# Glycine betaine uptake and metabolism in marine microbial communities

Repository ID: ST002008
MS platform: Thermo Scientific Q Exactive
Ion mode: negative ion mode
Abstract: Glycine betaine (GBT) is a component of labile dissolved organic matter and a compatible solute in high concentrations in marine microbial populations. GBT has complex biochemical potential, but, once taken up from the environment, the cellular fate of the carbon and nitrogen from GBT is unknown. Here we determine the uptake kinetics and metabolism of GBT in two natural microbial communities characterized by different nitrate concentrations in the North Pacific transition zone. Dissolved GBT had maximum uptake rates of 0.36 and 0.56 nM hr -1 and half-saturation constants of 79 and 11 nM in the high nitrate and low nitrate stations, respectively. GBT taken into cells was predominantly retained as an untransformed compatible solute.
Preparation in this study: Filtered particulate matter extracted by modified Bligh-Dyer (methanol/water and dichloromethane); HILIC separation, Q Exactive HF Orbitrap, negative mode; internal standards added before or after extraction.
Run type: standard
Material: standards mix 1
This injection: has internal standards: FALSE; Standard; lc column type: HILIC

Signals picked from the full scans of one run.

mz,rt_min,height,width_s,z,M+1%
60.9570,21.18,3.2e5,12,-,-
134.0714,21.18,2.2e5,9,-,-
72.9920,21.18,1.2e5,5,-,-
143.1069,21.21,2.6e5,67,-,-
97.0396,21.27,5.7e5,4,-,-
152.0458,21.27,4.9e5,4,-,-
139.0504,21.27,3.0e5,5,-,-
123.0190,21.27,2.3e5,22,-,-
108.0557,21.27,1.5e5,6,-,-
227.9809,21.27,1.4e5,7,-,-
115.0503,21.27,1.2e5,8,-,-
61.0359,21.29,2.2e5,22,-,-
143.0705,21.29,1.3e5,18,-,-
101.0345,21.29,1.2e5,19,-,-
89.0232,21.32,1.3e5,20,-,-
183.0670,21.32,1.0e5,7,-,-
61.0052,21.34,2.6e5,14,-,-
96.0556,21.34,2.0e5,18,-,-
266.9295,21.34,1.7e5,26,-,-
334.8964,21.34,1.3e5,11,-,-
184.9374,21.34,1.2e5,11,-,-
214.0807,21.35,1.2e5,13,-,-
60.9671,21.37,3.2e5,14,-,-
60.9791,21.37,2.6e5,12,-,-
225.0893,21.38,1.5e5,8,-,-
129.0548,21.40,1.7e5,27,-,-
61.0270,21.48,3.3e5,23,-,-
60.9732,21.48,1.5e5,8,-,-
337.9065,21.48,1.3e5,8,-,-
